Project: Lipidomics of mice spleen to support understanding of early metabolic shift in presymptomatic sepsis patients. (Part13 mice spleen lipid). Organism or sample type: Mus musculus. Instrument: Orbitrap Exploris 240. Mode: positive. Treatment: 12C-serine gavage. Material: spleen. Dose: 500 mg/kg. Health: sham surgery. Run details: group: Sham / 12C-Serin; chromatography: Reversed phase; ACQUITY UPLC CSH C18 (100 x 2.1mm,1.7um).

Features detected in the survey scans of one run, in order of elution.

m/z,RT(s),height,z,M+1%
822.192,491,1.7e5,-,-
840.587,492,5.1e5,-,-
239.149,493,2.0e5,-,-
751.601,493,1.9e5,-,-
868.538,493,2.3e5,1,40
830.566,493,2.2e5,-,-
584.473,493,2.0e5,-,-
738.504,494,5.4e5,1,43
1222.198,494,3.4e5,1,70
647.458,494,2.8e5,1,65
761.202,494,2.2e5,1,63
823.545,494,2.1e5,-,-
484.384,494,2.0e5,-,-
822.454,494,1.8e5,-,-
792.553,495,1.1e6,1,59
832.582,495,5.5e5,1,48
841.591,495,2.9e5,-,-
1220.199,495,2.6e5,1,117
788.557,495,6.2e5,1,52
806.263,495,5.4e5,-,-
1164.138,495,4.5e5,1,93
788.480,495,1.8e5,-,-
806.567,496,2.0e6,1,43
821.617,496,7.1e5,-,-
780.229,496,4.0e5,1,37
1105.171,496,3.2e5,-,-
820.278,496,2.9e5,-,-
784.680,496,2.7e5,-,-
784.661,496,2.0e5,-,-
822.540,497,4.8e5,-,-
832.476,497,2.2e5,-,-
804.532,497,1.8e5,-,-
770.510,497,2.0e6,1,49
741.195,497,9.9e5,1,67
792.493,497,4.0e5,1,56
1496.049,497,2.5e5,1,98
916.432,497,2.1e5,1,44
832.295,497,2.0e5,1,83
786.477,498,6.2e5,1,60
371.240,498,5.0e5,1,20
